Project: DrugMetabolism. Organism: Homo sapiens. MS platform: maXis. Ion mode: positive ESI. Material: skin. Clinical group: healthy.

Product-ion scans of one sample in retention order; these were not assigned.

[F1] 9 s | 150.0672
strong (>30%): 105.0306
medium (5-30%): 106.0395

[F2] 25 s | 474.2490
strong (>30%): 132.0986
medium (5-30%): 86.0930 133.1026 163.0718 165.0819 167.0693 182.0851 183.1007 199.0729 221.0075 245.0534 245.0754 284.0356 286.0237 286.0893 287.1068 305.0350 337.1150 338.1129 343.1515 347.0131 377.0901

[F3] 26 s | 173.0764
strong (>30%): 173.0767
medium (5-30%): 79.0173 97.0635 99.0750 115.0362 132.0154 144.9721 154.0561 163.0673
weak (<5%): 84.9612 111.0413 113.0576 138.0352 149.0096 151.9323 157.0132

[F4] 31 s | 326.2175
strong (>30%): 326.2178
medium (5-30%): 142.0880 173.0445 209.0824 220.1548 246.9852 264.1809
weak (<5%): 127.0381 151.0770 182.0940 186.1171 195.0790 196.1105 210.0878 210.9333 211.0559 232.0503 236.0900 265.1830 291.1649 305.0392 324.1503

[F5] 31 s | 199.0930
strong (>30%): 83.0225 126.0544 136.0719 136.9301 138.0931 140.0384 140.0657 152.0144 152.0433 152.0671 153.0555 154.9197 154.9997 156.9585 167.0350 173.0089 173.0343 176.9821 182.0777 188.0365 188.0572 191.0899

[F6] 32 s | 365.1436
strong (>30%): 247.0527
medium (5-30%): 103.0308 107.0654 110.0666 115.0391 145.0299 156.0730 176.1057 188.9956 195.0211 213.0820 241.0728 242.0674 249.0270 249.0867 271.0676 273.0728 274.1312 276.0625 297.1815 299.0859 337.1030

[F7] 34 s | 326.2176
strong (>30%): 326.2174
medium (5-30%): 220.1543 264.1813 265.1812
weak (<5%): 159.1181 184.0745 193.0711 197.0762 202.1383 205.1058 210.0741 211.0988 211.9857 212.0871 222.1527 236.1168 243.0192 255.0612 275.1036 285.0223 297.0430 307.1886

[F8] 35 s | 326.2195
strong (>30%): 326.2169
medium (5-30%): 192.0748 220.1550 264.1538 264.1816
weak (<5%): 85.0202 105.0285 121.0151 166.0836 167.0828 173.1580 181.0915 184.0739 193.0092 194.1273 213.0345 260.0550 265.1575 265.1863 282.1260 307.1363 309.1537

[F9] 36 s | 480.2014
strong (>30%): 166.0858
medium (5-30%): 103.0481 120.0783 121.0776 167.0897 337.1170
weak (<5%): 125.0955 145.0528 157.0558 193.0540 199.1305 215.0529 262.0343 265.0827 308.1187 335.0564 348.9289 424.1755 431.7081 464.8674

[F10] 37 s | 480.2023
strong (>30%): 120.0771 166.0849
medium (5-30%): 121.0825 149.0594 166.0548 167.0876 337.1056
weak (<5%): 254.0647 320.1357 337.0717 385.9798

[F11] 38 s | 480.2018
strong (>30%): 166.0856
medium (5-30%): 120.0770 121.0800 167.0876
weak (<5%): 337.0963

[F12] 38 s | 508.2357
strong (>30%): 120.0787 166.0865 337.1060
medium (5-30%): 121.0831 163.0765 167.0877 176.1004 190.0935 201.0632 220.9058 297.0540 320.1461 336.1135 344.2668 362.9372 365.1368 366.1476 397.9593 416.1431 427.0974 472.8935 491.1562

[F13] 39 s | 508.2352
strong (>30%): 120.0789 166.0843 337.1043
medium (5-30%): 103.0471 143.1129 163.0721 167.0883 199.1455 204.0571 227.0228 237.0940 283.1211 296.0904 299.0340 320.8492 322.0482 338.1102 339.0997 358.0304 360.8336 422.0536 505.1348

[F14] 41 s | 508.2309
strong (>30%): 166.0843
medium (5-30%): 120.0768 163.0716 167.0883 182.0764 189.0394 211.0431 271.0132 296.1169 331.9868 337.1009 338.1074 352.9961 464.1042
weak (<5%): 167.0300 215.1180 243.0438 244.1064 301.0859 389.0318 491.1780 493.0776

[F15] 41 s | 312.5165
strong (>30%): 149.0571
medium (5-30%): 124.1115 166.0829 182.0741 191.1132 221.0627 238.1430 251.8323 252.1662 297.8474 304.2065 307.1692
weak (<5%): 84.0783 105.0312 109.0941 120.0779 123.0375 129.1016 155.0033 209.0578 225.0841 246.1572

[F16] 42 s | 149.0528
strong (>30%): 105.0272
medium (5-30%): 104.0066 130.0463 131.0495 132.0008

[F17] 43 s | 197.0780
strong (>30%): 197.0776
medium (5-30%): 110.0527 112.0209 151.0409
weak (<5%): 109.0641 116.9102 135.0971 136.0699 160.0577 167.0208 179.0728 179.1475 180.0230

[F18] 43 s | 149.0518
strong (>30%): 84.0393 105.0314 126.0441
medium (5-30%): 114.0849 120.9427 130.0471 131.9252

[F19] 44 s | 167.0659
strong (>30%): 120.0782 167.0680
medium (5-30%): 121.0794
weak (<5%): 93.0661 102.9700 125.9837 126.9656 131.0448 131.9736 143.9988 149.0021 149.0517 150.0570

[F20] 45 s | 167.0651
strong (>30%): 120.0775 167.0657
medium (5-30%): 80.9896 87.0403 93.0629 105.0297 109.0618 121.0833 124.0695 125.9831 128.0206 147.0112 149.0604 162.0035

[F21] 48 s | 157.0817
strong (>30%): 157.0814
medium (5-30%): 97.0609 98.0647 99.0398 112.0788 113.0409 132.9780 133.0319 133.9769 139.0721 141.0847
weak (<5%): 97.0277 116.9639 117.9566 128.9610 131.9681 132.0360 139.0352 142.0408

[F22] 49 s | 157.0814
strong (>30%): 157.0813
medium (5-30%): 97.0587 99.0412 113.0156 123.0335 138.0950 141.0846 142.9998 146.9584 153.9745

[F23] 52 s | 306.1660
strong (>30%): 147.0748 175.0692 219.1322 306.1653
medium (5-30%): 86.0919 102.0507 130.0658 132.0716 132.0995 133.1110 159.0849 159.1083 173.1272 176.0749 193.0774 201.1174 209.0577 214.9945 221.1353 270.1380 288.1584 289.1596

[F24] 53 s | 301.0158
strong (>30%): 221.0583
medium (5-30%): 157.0816 169.0672 185.0640 185.0800 186.0880 209.0666 222.0633 222.2458 223.0564 239.0870 301.0174
weak (<5%): 128.1121 129.0507 133.1042 176.1016 180.1140 187.0923 195.1028 203.0189 243.0826 263.0390

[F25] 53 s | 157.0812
strong (>30%): 157.0830
medium (5-30%): 83.0804 113.0958 124.9974 132.0375 134.0373 139.0684 140.0260 141.0518 141.0895 146.9601 147.0503
weak (<5%): 125.0197

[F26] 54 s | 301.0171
strong (>30%): 186.0891 221.0585
medium (5-30%): 157.0849 159.0761 175.0740 185.0835 187.0933 204.0279 221.0157 222.0700 223.0576 299.1253 301.0140
weak (<5%): 102.0519 117.0434 145.0495 167.0056 171.1179 190.0470 203.0620 219.0497 261.1419

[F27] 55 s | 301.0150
strong (>30%): 221.0573
medium (5-30%): 157.0823 177.0142 185.0808 186.0901 204.0361 222.0595 223.0562 301.0184
weak (<5%): 125.0899 162.0714 185.1258 199.1107 202.1088 222.9995 224.0607 234.8928 255.0139 258.0927 267.0586 268.1539 274.0255

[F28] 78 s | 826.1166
strong (>30%): 205.0949 622.0296
medium (5-30%): 188.0713 206.0974 287.0583 415.9655 573.3346 623.0354 733.2918
weak (<5%): 207.0615 209.0739 236.0656 336.9440 540.9918 586.0132 608.9534 621.0437 624.0246 644.0107 668.0538 672.5193 698.4057

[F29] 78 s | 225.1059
strong (>30%): 225.1086
medium (5-30%): 149.0229 154.9583 161.0970 168.9939 187.0414 206.0910 223.0501
weak (<5%): 153.0545

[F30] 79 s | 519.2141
strong (>30%): 188.0696 205.0974 337.1116
medium (5-30%): 119.0587 146.0591 189.0748 206.0981 224.0757 245.0273 267.0191 276.1036 292.9307 307.0490 338.1053 343.9523 350.0103 351.2371 365.1213 367.0440 388.0768 424.9784 487.5458

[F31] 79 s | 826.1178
strong (>30%): 622.0301
medium (5-30%): 188.0670 205.0942 623.0389
weak (<5%): 190.0786 206.0988 475.9969 526.1157

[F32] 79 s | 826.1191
strong (>30%): 622.0300
medium (5-30%): 188.0677 205.0962 206.1021 207.0673 623.0371
weak (<5%): 207.0984 247.9375 337.1242 506.0623 566.8867 621.9563 623.1412 624.0775 724.5164 744.8904 798.7040

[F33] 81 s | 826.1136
strong (>30%): 622.0289
medium (5-30%): 188.0657 205.0956 623.0378 624.0313 644.0055
weak (<5%): 146.0583 206.0952 225.1031 558.7632 633.2590

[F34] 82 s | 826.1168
strong (>30%): 622.0297
medium (5-30%): 188.0698 205.0989 206.0987 623.0299
weak (<5%): 265.1003 529.9176 624.0197 639.9052 717.1945

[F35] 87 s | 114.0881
strong (>30%): 114.0888
medium (5-30%): 90.9439 97.0603
weak (<5%): 86.0930

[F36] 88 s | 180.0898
strong (>30%): 171.0838 180.0895
medium (5-30%): 88.9861 91.9471 118.0451 119.0840 125.0940 143.1016 150.9835 158.0543 159.0908 162.0620 163.0101 164.0676 166.0710 169.0202 171.0577

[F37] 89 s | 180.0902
strong (>30%): 171.0852 180.0886
medium (5-30%): 143.1043
weak (<5%): 85.0598 96.9911 104.9460 137.0552 142.0625 144.0587 157.9689 162.0761 163.0241 168.0567 175.8456

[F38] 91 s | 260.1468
strong (>30%): 180.0898
medium (5-30%): 86.0925 100.1091 125.0973 132.0987 143.1047 162.0826 162.1049 171.0856 217.0748 241.0310 244.1067 245.1228
weak (<5%): 84.0503 138.0868 142.9336 184.9869 185.0441 199.0525 225.0110 244.0275 255.0550

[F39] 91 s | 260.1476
strong (>30%): 143.1033 171.0836 180.0882
medium (5-30%): 101.0595 111.0398 118.9375 125.0971 130.0430 132.1011 135.9460 170.8483 175.9749 182.0862 183.1023 189.1022 199.0608 205.0954 217.0701 223.0185 242.0150 243.0330 254.1557

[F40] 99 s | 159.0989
strong (>30%): 141.0888
medium (5-30%): 97.0592 99.0432 106.9817 123.0788 124.9854 125.0010 139.0582 142.0914 147.9552 159.1018
weak (<5%): 115.0304 141.0097

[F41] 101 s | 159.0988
strong (>30%): 141.0897
medium (5-30%): 84.0377 89.0198 95.0852 97.0613 121.9533 128.9439 130.9801 134.0510 135.9449 140.0336 142.0950 153.9551
weak (<5%): 105.9294 106.9870 146.9589

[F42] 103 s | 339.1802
strong (>30%): 337.1037
medium (5-30%): 181.0807
weak (<5%): 183.1013

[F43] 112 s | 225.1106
strong (>30%): 225.1123
medium (5-30%): 81.0278 83.0183 85.0594 110.0677 125.0919 127.0866 145.0197 152.0022 161.0070 161.1052 167.0719 177.9535 179.9487 192.0668 195.0946 202.9672 203.0607 207.0685 207.0992 209.1668 215.0653

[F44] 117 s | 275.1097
strong (>30%): 275.1094
medium (5-30%): 120.0904 209.0912 211.0890 229.0518 259.1141
weak (<5%): 84.0771 106.9896 130.0616 131.0063 136.9198 144.0633 173.0098 201.0410 202.1297 212.9798 224.0124 233.0656 233.1368 253.1011 256.1099 256.1557

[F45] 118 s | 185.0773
strong (>30%): 185.0792
medium (5-30%): 109.0584 113.9714 125.0933 131.0820 135.0354 139.0736 149.0931 153.0646 159.9656 160.9664 161.0645 163.9376 164.9837 167.0443 167.0672 167.1047 168.0300 178.9561
weak (<5%): 142.1232

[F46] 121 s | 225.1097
strong (>30%): 225.1075
weak (<5%): 90.0586 109.0640 123.1065 134.9707 136.9189 151.0866 161.1146 191.0611 197.8884 200.9946 207.0958 207.1257 209.1519 215.0755

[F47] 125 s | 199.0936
strong (>30%): 181.0862 199.0941
medium (5-30%): 138.0972 145.0123 162.0502 166.0667 182.0885 183.1035 185.9793
weak (<5%): 95.0814 99.0429 122.0575 123.0416 139.0670 141.0519 153.0823 176.9899

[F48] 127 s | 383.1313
strong (>30%): 383.1329
medium (5-30%): 183.1010 185.0438 221.0836 223.0928 226.0726
weak (<5%): 95.0439 109.0610 121.0240 131.1187 149.0680 150.0323 223.0454 227.1415 237.1281 282.0945 286.1062 309.1929 313.0381 352.1281 368.1545 381.0840

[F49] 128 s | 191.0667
strong (>30%): 144.0988 191.0645
medium (5-30%): 118.0661 145.0661 148.9359 164.0383 172.0918 180.0652
weak (<5%): 162.9690

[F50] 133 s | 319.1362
strong (>30%): 319.1371
medium (5-30%): 130.0451 131.0440 150.0618 200.1043 261.1370 274.1195 300.1764 303.1414 317.1181 317.2121
weak (<5%): 132.0809 155.1035 158.0521 184.0658 197.0848 209.0454 214.9847 227.0903 233.0687 299.1164 300.0746

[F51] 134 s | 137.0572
strong (>30%): 137.0583
medium (5-30%): 122.0324

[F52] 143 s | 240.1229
strong (>30%): 240.1223
medium (5-30%): 126.0525 195.1366 223.1048
weak (<5%): 95.0446 99.0396 127.0528 127.0979 133.0250 151.1084 153.0892 155.0976 161.0965 165.0919 177.1122 183.1027 197.0779 203.0843 221.1189 224.1091 224.1283 227.0733

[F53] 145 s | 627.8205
strong (>30%): 627.8198
medium (5-30%): 193.1048 215.1043 244.1299 271.0309 281.1397 283.1192 283.1521 308.0785 325.1651 334.1791 343.7012 355.2154 365.1404 365.1894 473.1308 500.2907 514.7562 618.8181 624.0406 625.0456 625.1994

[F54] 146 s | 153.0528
strong (>30%): 125.0588 153.0521
medium (5-30%): 93.0305
weak (<5%): 91.0441 92.0540 93.0667 107.0826 110.0652 111.0368 111.0771 111.9639 119.9480 121.0213 131.0352 135.0794 136.0791 136.0938 148.9896

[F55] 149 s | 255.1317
strong (>30%): 195.0974
medium (5-30%): 83.0150 111.0768 196.1033 248.1073
weak (<5%): 125.1017 213.0802 221.1506 226.0704 232.0433 237.1122 237.1451 242.0974

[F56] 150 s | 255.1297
strong (>30%): 195.0992
medium (5-30%): 81.0675 136.0387 139.0327 155.0460 159.1027 177.0747 177.0924 191.1431 195.0741 209.0774 221.1246 224.0936 225.0982 228.1410 232.0916 236.0381 237.1529 239.0873 239.1553 253.1028 253.1437

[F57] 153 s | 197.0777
strong (>30%): 197.0769
medium (5-30%): 99.0478 111.0363 112.0712 133.0949 135.1131 137.0346 137.0549 150.0865 154.1221 155.0588 156.0779 156.1358 158.0035 169.1331 178.0522 178.9884 179.0998 179.1383 180.0723 182.0703 192.9816

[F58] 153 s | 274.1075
strong (>30%): 274.1082
medium (5-30%): 126.0521
weak (<5%): 103.0508 107.0471 121.0631 131.0571 149.0555 158.0789 183.1109 195.0874 195.1378 226.1857 228.1875 232.0512 233.0530 233.1165 235.0916 237.0989 237.1444 246.1645 249.0515 255.0890

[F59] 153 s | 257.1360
strong (>30%): 257.1368
medium (5-30%): 99.0750 122.0889 137.0665 148.1186 150.1431 155.0693 163.0198 168.1418 169.0222 193.0839 193.1313 220.1338 220.2246 225.0923 234.0548 239.0815 239.1620 240.1829 241.1446
weak (<5%): 112.1100 231.0589

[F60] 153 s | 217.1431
strong (>30%): 217.1419
medium (5-30%): 79.0512 97.0955 107.0827 125.0957 139.1073 141.0672 147.0424 155.0691 155.1041 157.0647 173.1336 174.0661 177.1116 180.1007 189.0865 191.1396 199.0650 201.1126 204.0502
weak (<5%): 168.9590 181.0786
